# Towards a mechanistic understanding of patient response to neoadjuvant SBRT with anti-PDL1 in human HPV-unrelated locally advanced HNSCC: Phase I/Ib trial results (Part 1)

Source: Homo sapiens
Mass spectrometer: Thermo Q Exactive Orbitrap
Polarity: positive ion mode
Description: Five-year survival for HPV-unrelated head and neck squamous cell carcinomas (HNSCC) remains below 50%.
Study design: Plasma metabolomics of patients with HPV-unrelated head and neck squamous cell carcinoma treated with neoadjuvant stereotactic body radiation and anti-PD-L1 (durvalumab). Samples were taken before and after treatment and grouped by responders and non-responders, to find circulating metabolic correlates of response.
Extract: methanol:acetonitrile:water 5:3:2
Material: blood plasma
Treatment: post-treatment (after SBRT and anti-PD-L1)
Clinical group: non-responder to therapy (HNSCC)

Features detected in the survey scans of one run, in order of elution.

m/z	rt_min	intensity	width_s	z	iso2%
97.053	3.21	2.7e4	2	-	-
749.587	3.21	1.5e4	5	-	-
85.053	3.21	2.1e4	19	-	-
128.118	3.22	2.2e5	5	-	-
100.076	3.22	9.6e4	43	-	-
101.108	3.22	6.4e4	1	-	-
114.103	3.22	5.4e4	2	-	-
75.064	3.22	4.4e4	7	-	-
103.087	3.22	3.9e4	9	-	-
142.134	3.22	2.9e4	4	-	-
121.975	3.22	2.7e4	16	-	-
114.043	3.22	2.6e4	18	-	-
127.123	3.22	2.3e4	7	-	-
111.021	3.22	2.3e4	11	-	-
254.248	3.22	2.2e4	11	-	-
206.140	3.22	2.0e4	10	-	-
98.097	3.22	1.9e4	4	-	-
129.102	3.22	1.8e4	4	-	-
130.098	3.22	1.7e4	2	-	-
125.047	3.22	1.6e4	12	-	-
783.571	3.23	1.7e5	4	-	-
430.380	3.23	1.0e5	4	-	-
804.551	3.23	7.8e4	7	-	-
82.639	3.23	5.9e4	6	-	-
83.487	3.23	5.6e4	6	-	-
809.586	3.23	5.2e4	12	-	-
429.373	3.23	5.2e4	4	-	-
194.140	3.23	4.3e4	2	-	-
139.123	3.23	3.9e4	29	-	-
83.037	3.23	3.1e4	4	-	-
445.368	3.23	2.7e4	4	-	-
725.556	3.23	2.7e4	4	-	-
611.167	3.23	2.6e4	12	-	-
520.339	3.23	2.4e4	3	-	-
282.279	3.23	2.4e4	4	-	-
832.580	3.23	2.1e4	13	-	-
830.566	3.23	2.0e4	7	-	-
156.113	3.23	2.0e4	9	-	-
102.068	3.23	1.9e4	7	-	-
127.062	3.23	1.7e4	7	-	-
150.128	3.23	1.5e4	2	-	-
168.096	3.23	1.5e4	2	-	-
186.131	3.23	1.5e4	5	-	-
147.078	3.23	3.0e4	4	-	-
521.136	3.23	2.4e4	12	-	-
138.055	3.23	2.3e4	24	-	-
227.154	3.23	1.7e4	4	-	-
198.087	3.24	8.1e4	26	-	-
97.053	3.24	3.8e4	2	-	-
83.040	3.24	3.3e4	18	-	-
537.149	3.24	2.4e4	23	-	-
114.030	3.24	2.3e4	11	-	-
153.066	3.24	2.2e4	12	-	-
297.242	3.24	1.9e4	2	-	-
554.176	3.24	1.9e4	5	-	-
194.112	3.24	1.8e4	5	-	-
244.119	3.24	1.7e4	9	-	-
156.065	3.24	1.7e4	10	-	-
374.099	3.24	1.7e4	4	-	-
203.104	3.24	1.4e4	4	-	-
96.069	3.25	2.0e5	13	-	-
141.053	3.25	5.0e4	35	-	-
86.037	3.25	2.5e4	12	-	-
151.070	3.25	1.9e4	16	-	-
217.096	3.25	1.6e4	11	-	-
113.060	3.26	5.0e4	14	-	-
431.384	3.26	4.5e4	4	-	-
104.071	3.26	3.0e4	33	-	-
268.263	3.26	2.0e4	4	-	-
151.087	3.26	1.8e4	2	-	-
118.040	3.26	1.6e4	4	-	-
105.043	3.26	2.3e5	5	-	-
595.156	3.26	1.9e4	2	-	-
83.074	3.27	2.2e4	5	-	-
99.069	3.27	2.0e4	5	-	-
123.056	3.27	3.0e5	5	-	-
150.066	3.27	2.0e5	14	-	-
147.079	3.27	3.2e4	7	-	-
97.053	3.27	3.1e4	3	-	-
161.078	3.27	2.3e4	2	-	-
170.096	3.27	1.8e4	8	-	-
199.180	3.27	1.7e4	7	-	-
160.080	3.27	1.6e4	2	-	-
447.117	3.28	2.6e4	12	-	-
119.047	3.28	2.2e4	4	-	-
668.176	3.28	2.1e4	8	-	-
299.258	3.28	2.0e4	3	-	-
271.227	3.28	1.9e4	9	-	-
137.095	3.28	1.6e4	4	-	-
269.211	3.28	1.6e4	3	-	-
217.105	3.29	2.9e4	11	-	-
100.113	3.29	2.3e4	8	-	-
75.101	3.29	2.3e4	10	-	-
85.053	3.29	1.9e4	5	-	-
86.072	3.29	3.1e4	9	-	-
156.040	3.30	7.0e4	5	-	-
89.072	3.30	3.8e4	35	-	-
154.134	3.30	3.4e4	10	-	-
100.087	3.30	3.3e4	20	-	-
73.077	3.30	3.1e4	22	-	-
86.085	3.30	2.9e4	16	-	-
223.988	3.30	2.1e4	2	-	-
96.922	3.30	2.1e4	8	-	-
127.123	3.30	2.0e4	9	-	-
236.114	3.30	2.0e4	9	-	-
166.134	3.30	1.9e4	4	-	-
96.081	3.30	1.8e4	3	-	-
250.093	3.30	1.5e4	7	-	-
121.040	3.30	1.7e4	4	-	-
152.101	3.30	1.5e4	3	-	-
72.058	3.30	1.4e4	3	-	-
136.022	3.31	5.9e4	8	-	-
83.082	3.31	3.9e4	9	-	-
83.041	3.31	2.4e4	2	-	-
71.025	3.31	1.7e4	4	-	-
103.956	3.31	1.5e4	3	-	-
80.949	3.32	1.6e5	16	-	-
90.977	3.32	6.3e4	14	-	-
82.946	3.32	5.1e4	14	-	-
119.082	3.32	3.0e4	10	-	-
109.023	3.32	2.1e4	6	-	-
240.232	3.32	1.9e4	10	-	-
638.336	3.32	1.8e4	2	-	-
643.292	3.32	1.5e4	2	-	-
666.367	3.33	1.6e4	2	-	-
109.102	3.33	1.3e4	3	-	-
146.117	3.33	8.0e4	2	-	-
130.533	3.33	2.2e4	3	-	-
82.042	3.34	3.8e4	7	-	-
116.107	3.34	3.1e4	20	-	-
228.124	3.34	2.2e4	3	-	-
213.088	3.34	1.9e4	3	-	-
152.071	3.34	1.5e4	2	-	-
159.113	3.35	2.9e4	31	-	-
158.081	3.35	1.9e4	5	-	-
168.065	3.35	1.7e4	3	-	-
322.077	3.35	2.1e4	5	-	-
231.099	3.35	1.7e4	2	-	-
164.095	3.36	2.1e4	5	-	-
113.060	3.36	3.9e4	3	-	-
668.176	3.36	3.0e4	25	-	-
98.035	3.36	1.6e4	4	-	-
86.037	3.37	3.9e4	4	-	-
85.068	3.37	3.6e4	15	-	-
158.071	3.37	3.5e4	10	-	-
135.055	3.37	2.7e4	6	-	-
198.077	3.37	2.5e4	6	-	-
150.077	3.37	2.4e4	14	-	-
205.096	3.37	2.3e4	7	-	-
129.102	3.37	2.2e4	8	-	-
146.059	3.37	1.5e4	4	-	-
143.082	3.38	4.4e4	31	-	-
154.086	3.38	2.7e4	26	-	-
595.135	3.38	1.9e4	7	-	-
297.242	3.38	1.4e4	3	-	-
223.064	3.38	3.2e5	44	-	-
111.056	3.38	2.5e5	18	-	-
207.124	3.38	5.6e4	37	-	-
153.066	3.38	3.0e4	22	-	-
163.074	3.38	2.1e4	10	-	-
142.089	3.38	2.0e4	11	-	-
175.061	3.39	3.3e4	8	-	-
95.057	3.39	2.9e4	3	-	-
208.083	3.39	2.8e4	2	-	-
264.090	3.39	2.3e4	5	-	-
158.154	3.39	2.0e4	13	-	-
194.112	3.39	1.8e4	8	-	-
121.051	3.39	3.7e4	9	-	-
130.086	3.40	3.9e4	36	-	-
164.093	3.40	3.4e4	25	-	-
135.075	3.40	3.2e4	27	-	-
154.093	3.40	2.4e4	18	-	-
138.079	3.40	2.4e4	6	-	-
464.131	3.40	2.3e4	8	-	-
175.085	3.40	2.3e4	6	-	-
152.070	3.40	2.1e4	3	-	-
76.059	3.40	2.1e4	5	-	-
156.065	3.40	1.5e4	2	-	-
144.077	3.41	2.9e4	39	-	-
142.050	3.41	2.2e4	9	-	-
113.060	3.41	4.6e4	3	-	-
112.040	3.41	3.0e4	29	-	-
178.117	3.41	1.7e4	4	-	-
94.066	3.42	5.1e4	18	-	-
169.145	3.42	3.9e4	18	-	-
89.507	3.42	3.5e4	14	-	-
108.081	3.42	3.3e4	21	-	-
111.021	3.42	3.2e4	13	-	-
119.082	3.42	3.2e4	7	-	-
181.145	3.42	3.0e4	20	-	-
166.134	3.42	1.9e4	3	-	-
101.035	3.42	3.0e5	23	-	-
70.066	3.42	1.7e5	20	-	-
180.124	3.42	3.3e4	13	-	-
169.108	3.42	2.9e4	29	-	-
75.032	3.42	2.7e4	15	-	-
85.048	3.42	2.7e4	27	-	-
92.038	3.42	2.6e4	4	-	-
121.040	3.42	2.4e4	19	-	-
118.040	3.42	2.3e4	5	-	-
92.027	3.42	1.8e4	2	-	-
226.108	3.42	1.8e4	2	-	-
134.045	3.42	1.7e4	4	-	-
90.056	3.43	3.0e5	19	-	-
114.067	3.43	2.6e5	46	-	-
127.050	3.43	1.4e5	30	-	-
92.035	3.43	1.2e5	2	-	-
190.072	3.43	8.1e4	35	-	-
117.030	3.43	7.9e4	18	-	-
99.075	3.43	7.0e4	37	-	-
166.061	3.43	5.8e4	25	-	-
183.088	3.43	5.5e4	27	-	-
147.079	3.43	4.4e4	5	-	-
144.066	3.43	4.4e4	26	-	-
122.084	3.43	4.2e4	25	-	-
158.056	3.43	3.8e4	26	-	-
126.074	3.43	3.5e4	25	-	-
152.101	3.43	2.4e4	5	-	-
145.050	3.43	2.3e4	11	-	-
138.055	3.43	2.3e4	4	-	-
203.112	3.43	2.0e4	1	-	-
254.248	3.44	2.3e4	3	-	-
132.066	3.44	2.2e4	5	-	-
144.056	3.44	1.9e4	5	-	-
310.310	3.44	2.3e5	2	1	-
100.113	3.44	2.1e4	2	-	-
137.107	3.44	2.1e4	6	-	-
83.082	3.45	4.4e4	16	-	-
85.068	3.45	3.9e4	5	-	-
164.095	3.45	2.4e4	12	-	-
142.134	3.45	2.1e4	2	-	-
173.078	3.45	1.6e4	2	-	-
127.087	3.45	2.2e5	35	-	-
98.061	3.45	9.0e4	34	-	-
185.941	3.45	5.6e4	26	-	-
82.042	3.45	5.0e4	10	-	-
126.079	3.45	4.9e4	10	-	-
224.063	3.45	4.2e4	42	-	-
83.040	3.45	4.1e4	20	-	-
199.988	3.45	4.1e4	2	-	-
169.977	3.45	3.7e4	2	-	-
178.097	3.45	3.4e4	25	-	-
165.983	3.45	3.3e4	3	-	-
213.088	3.45	3.2e4	6	-	-
86.037	3.45	3.1e4	10	-	-
108.045	3.45	3.1e4	15	-	-
102.068	3.45	1.9e4	6	-	-
218.104	3.46	3.1e5	39	-	-
146.071	3.46	9.7e4	10	-	-
106.040	3.46	6.9e4	25	-	-
162.077	3.46	6.1e4	14	-	-
216.088	3.46	5.1e4	10	-	-
189.077	3.46	4.3e4	5	-	-
229.120	3.46	4.0e4	26	-	-
245.114	3.46	4.0e4	21	-	-
192.101	3.46	3.7e4	18	-	-
168.113	3.46	3.5e4	36	-	-
178.072	3.46	3.5e4	24	-	-
164.106	3.46	2.6e4	13	-	-
146.059	3.46	2.4e4	3	-	-
171.066	3.46	2.1e4	3	-	-
191.129	3.46	2.1e4	13	-	-
112.059	3.46	2.0e4	6	-	-
225.088	3.46	2.0e4	3	-	-
228.124	3.46	1.8e4	2	-	-
111.079	3.47	1.2e5	35	-	-
214.109	3.47	9.0e4	25	-	-
153.077	3.47	7.8e4	25	-	-
186.077	3.47	6.0e4	25	-	-
203.093	3.47	4.7e4	21	-	-
139.988	3.47	3.6e4	5	-	-
166.080	3.47	3.2e4	24	-	-
299.258	3.47	2.5e4	12	-	-
86.085	3.47	2.4e4	6	-	-
89.035	3.47	2.3e4	3	-	-
99.044	3.47	2.0e4	23	-	-
297.242	3.47	1.7e4	4	-	-
128.058	3.47	9.8e4	22	-	-
103.051	3.47	7.1e4	36	-	-
116.082	3.47	5.4e4	30	-	-
225.060	3.47	3.8e4	25	-	-
143.045	3.47	3.7e4	18	-	-
177.109	3.47	2.8e4	11	-	-
256.263	3.47	2.5e4	17	-	-
374.098	3.47	1.8e4	7	-	-
113.060	3.48	4.2e4	2	-	-
137.095	3.48	3.4e4	18	-	-
83.025	3.48	2.6e4	17	-	-
137.046	3.48	1.1e5	54	-	-
89.507	3.48	2.5e4	2	-	-
373.097	3.49	8.0e4	40	-	-
70.041	3.49	4.6e4	15	-	-
76.059	3.49	3.1e4	3	-	-
157.097	3.49	2.5e4	23	-	-
142.050	3.49	2.3e4	3	-	-
135.092	3.49	2.3e4	2	-	-
127.123	3.50	1.7e4	2	-	-
89.035	3.51	1.7e4	4	-	-
104.035	3.51	1.4e4	2	-	-
79.043	3.51	5.8e4	23	-	-
168.096	3.51	1.8e4	2	-	-
156.065	3.51	1.7e4	5	-	-
112.064	3.52	3.5e5	29	-	-
125.091	3.52	3.4e5	26	-	-
87.056	3.52	3.3e5	36	-	-
84.058	3.52	3.2e5	41	-	-
139.074	3.52	3.1e5	35	-	-
97.064	3.52	2.7e5	35	-	-
82.053	3.52	2.6e5	30	-	-
118.050	3.52	2.5e5	46	-	-
159.076	3.52	2.4e5	46	-	-
98.048	3.52	2.1e5	35	-	-
97.040	3.52	1.9e5	34	-	-
141.066	3.52	1.9e5	35	-	-
123.079	3.52	1.9e5	26	-	-
102.055	3.52	1.6e5	34	-	-
176.093	3.52	1.5e5	30	-	-
178.085	3.52	1.5e5	25	-	-
73.041	3.52	1.4e5	27	-	-
173.082	3.52	1.2e5	26	-	-
151.074	3.52	1.2e5	39	-	-
149.095	3.52	1.1e5	35	-	-
109.040	3.52	9.9e4	30	-	-
72.065	3.52	8.9e4	40	-	-
73.053	3.52	8.2e4	30	-	-
122.059	3.52	6.8e4	26	-	-
80.038	3.52	6.7e4	18	-	-
157.061	3.52	6.6e4	30	-	-
180.090	3.52	6.5e4	29	-	-
141.102	3.52	6.3e4	32	-	-
232.119	3.52	6.2e4	15	-	-
77.044	3.52	5.6e4	5	-	-
110.035	3.52	5.3e4	22	-	-
97.053	3.52	5.3e4	12	-	-
147.079	3.52	5.1e4	2	-	-
136.083	3.52	5.0e4	25	-	-
216.124	3.52	5.0e4	15	-	-
82.030	3.52	4.8e4	35	-	-
113.060	3.52	4.5e4	2	-	-
100.027	3.52	4.4e4	11	-	-
212.093	3.52	4.1e4	9	-	-
209.103	3.52	3.8e4	24	-	-
73.049	3.52	3.5e4	31	-	-
164.069	3.52	3.1e4	23	-	-
259.130	3.52	2.9e4	9	-	-
203.112	3.52	2.7e4	16	-	-
114.079	3.52	2.7e4	34	-	-
152.071	3.52	2.3e4	6	-	-
228.124	3.52	2.3e4	8	-	-
167.931	3.52	2.2e4	5	-	-
208.957	3.52	1.9e4	2	-	-
86.061	3.53	1.7e5	34	-	-
133.061	3.53	7.3e4	24	-	-
593.157	3.53	6.9e4	19	-	-
447.117	3.53	3.3e4	25	-	-
175.085	3.53	2.2e4	9	-	-
155.056	3.53	2.1e4	6	-	-
611.167	3.53	2.1e4	10	-	-
199.988	3.53	1.9e4	3	-	-
152.101	3.53	2.0e4	4	-	-
158.081	3.54	2.0e4	4	-	-
151.070	3.54	2.3e4	23	-	-
239.133	3.56	1.8e4	5	-	-
231.135	3.56	3.0e4	28	-	-
182.985	3.57	3.1e5	5	-	-
585.270	3.57	2.4e5	2	1	-
299.139	3.57	8.5e4	1	-	-
138.995	3.57	7.5e4	4	-	-
165.983	3.57	5.7e4	2	-	-
224.012	3.57	5.2e4	6	-	-
607.252	3.57	3.9e4	2	-	-
185.082	3.57	3.6e4	18	-	-
96.045	3.57	3.5e4	23	-	-
178.991	3.57	3.5e4	5	-	-
106.053	3.57	3.0e4	26	-	-
758.569	3.57	2.7e5	4	1	-
369.351	3.57	1.1e5	4	1	-
584.263	3.57	7.1e4	3	-	-
784.584	3.58	8.3e4	4	1	-
761.587	3.58	7.1e4	5	-	-
808.583	3.58	6.6e4	4	1	-
198.107	3.58	3.6e4	27	-	-
774.599	3.58	3.6e4	7	-	-
781.554	3.58	3.4e4	8	-	-
804.550	3.58	3.3e4	3	-	-
191.129	3.58	2.3e4	12	-	-
217.120	3.58	2.2e4	4	-	-
264.090	3.58	2.2e4	5	-	-
217.105	3.58	1.9e4	3	-	-
177.077	3.58	3.0e5	39	1	-
150.066	3.58	2.5e5	27	-	-
188.093	3.58	1.5e5	30	-	-
164.082	3.58	1.5e5	38	-	-
150.090	3.58	1.1e5	29	-	-
297.082	3.58	1.0e5	40	-	-
162.086	3.58	8.5e4	15	-	-
189.113	3.58	7.7e4	25	-	-
207.088	3.58	5.7e4	15	-	-
220.083	3.58	5.7e4	12	-	-
153.085	3.58	5.6e4	24	-	-
